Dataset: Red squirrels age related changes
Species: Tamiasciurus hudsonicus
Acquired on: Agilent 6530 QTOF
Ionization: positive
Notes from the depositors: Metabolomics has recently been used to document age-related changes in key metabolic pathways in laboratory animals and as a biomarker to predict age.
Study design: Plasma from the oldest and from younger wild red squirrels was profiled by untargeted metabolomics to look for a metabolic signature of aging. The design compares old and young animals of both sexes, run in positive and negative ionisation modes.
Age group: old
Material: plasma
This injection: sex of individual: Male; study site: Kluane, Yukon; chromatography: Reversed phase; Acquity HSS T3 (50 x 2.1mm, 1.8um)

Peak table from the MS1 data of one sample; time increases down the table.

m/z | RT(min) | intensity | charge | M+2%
180.063 | 3.03 | 3.0e3 | - | -
203.072 | 3.03 | 2.9e3 | - | -
923.012 | 3.04 | 2.7e3 | - | -
182.985 | 3.07 | 4.9e3 | - | -
188.128 | 3.07 | 4.9e3 | 1 | -
146.117 | 3.08 | 7.4e3 | - | -
202.143 | 3.08 | 1.5e4 | 1 | -
97.969 | 3.15 | 3.5e3 | - | -
158.019 | 3.18 | 6.1e3 | - | -
171.063 | 3.19 | 4.3e3 | - | -
200.073 | 3.23 | 3.8e3 | - | -
146.117 | 3.25 | 3.5e3 | - | -
141.958 | 3.29 | 1.8e4 | - | -
243.103 | 3.31 | 2.6e3 | - | -
461.211 | 3.38 | 7.5e3 | - | -
129.536 | 3.38 | 4.3e3 | - | -
150.053 | 3.38 | 2.7e3 | - | -
216.067 | 3.39 | 4.3e3 | - | -
194.102 | 3.40 | 2.7e3 | - | -
126.975 | 3.43 | 3.6e3 | - | -
382.180 | 3.46 | 3.0e3 | 1 | -
142.965 | 3.49 | 3.2e3 | - | -
261.102 | 3.50 | 4.2e3 | - | -
279.134 | 3.53 | 3.3e3 | - | -
157.083 | 3.53 | 1.4e4 | 1 | -
146.117 | 3.56 | 3.9e3 | - | -
61.008 | 3.58 | 3.0e3 | - | -
237.121 | 3.58 | 2.7e3 | - | -
311.161 | 3.59 | 9.8e3 | 1 | -
331.072 | 3.61 | 3.5e3 | - | -
55.055 | 3.61 | 2.7e3 | - | -
101.060 | 3.62 | 1.3e4 | 1 | -
185.012 | 3.62 | 5.3e3 | - | -
113.523 | 3.62 | 4.8e3 | - | -
242.012 | 3.62 | 4.1e3 | - | -
237.124 | 3.62 | 3.6e3 | 1 | -
255.133 | 3.62 | 3.3e3 | - | -
83.050 | 3.62 | 3.1e3 | - | -
185.015 | 3.63 | 4.8e3 | - | -
217.105 | 3.66 | 1.8e4 | - | -
196.097 | 3.67 | 9.1e3 | - | -
130.064 | 3.67 | 6.6e3 | - | -
195.123 | 3.67 | 5.3e3 | - | -
399.213 | 3.67 | 3.5e3 | 1 | 56
147.063 | 3.68 | 1.3e4 | - | -
144.079 | 3.68 | 7.5e3 | - | -
197.126 | 3.68 | 4.9e3 | - | -
243.054 | 3.68 | 4.2e3 | - | -
145.078 | 3.68 | 3.5e3 | - | -
413.178 | 3.68 | 1.5e4 | - | -
132.084 | 3.68 | 9.3e3 | - | -
143.070 | 3.68 | 6.0e3 | - | -
230.081 | 3.68 | 4.2e3 | - | -
159.091 | 3.69 | 1.5e4 | - | -
146.061 | 3.69 | 1.3e4 | - | -
161.085 | 3.69 | 8.5e3 | - | -
133.079 | 3.69 | 4.9e3 | - | -
118.079 | 3.69 | 4.1e3 | - | -
431.169 | 3.69 | 4.0e3 | 1 | 104
131.065 | 3.69 | 3.6e3 | - | -
160.090 | 3.69 | 2.7e3 | - | -
341.219 | 3.72 | 3.8e3 | - | -
382.179 | 3.73 | 1.3e4 | 1 | 14
312.129 | 3.75 | 3.6e3 | 1 | -
384.116 | 3.75 | 2.8e3 | - | -
363.200 | 3.78 | 8.3e3 | 1 | -
304.175 | 3.83 | 7.4e3 | 1 | -
132.101 | 3.85 | 3.5e3 | - | -
197.127 | 3.88 | 3.5e3 | 1 | -
59.050 | 3.89 | 3.1e3 | - | -
153.053 | 3.89 | 2.9e3 | - | -
188.127 | 3.93 | 1.3e4 | 1 | -
118.086 | 3.96 | 4.8e3 | - | -
258.125 | 3.98 | 5.7e3 | - | -
240.114 | 4.00 | 4.9e3 | - | -
158.082 | 4.03 | 6.1e3 | - | -
180.064 | 4.03 | 5.0e3 | - | -
83.049 | 4.03 | 2.9e3 | - | -
187.087 | 4.08 | 4.0e3 | - | -
304.104 | 4.10 | 5.5e3 | - | -
163.016 | 4.11 | 5.0e3 | 2 | -
183.530 | 4.11 | 2.9e3 | 2 | -
158.003 | 4.14 | 4.3e3 | - | -
323.610 | 4.18 | 9.0e3 | 2 | -
181.083 | 4.18 | 5.7e3 | 1 | -
214.052 | 4.18 | 5.3e3 | - | -
192.069 | 4.19 | 4.8e3 | 1 | -
60.081 | 4.19 | 3.2e3 | - | -
188.072 | 4.21 | 4.3e3 | - | -
187.094 | 4.23 | 3.8e3 | - | -
202.098 | 4.26 | 3.9e3 | - | -
236.129 | 4.27 | 6.2e3 | - | -
139.073 | 4.31 | 4.5e3 | - | -
458.196 | 4.33 | 2.7e3 | 1 | -
172.977 | 4.33 | 8.6e3 | - | -
126.978 | 4.33 | 3.0e3 | - | -
220.119 | 4.39 | 3.3e3 | - | -
160.096 | 4.39 | 2.9e3 | - | -
189.020 | 4.40 | 6.9e3 | - | -
196.097 | 4.41 | 3.3e3 | - | -
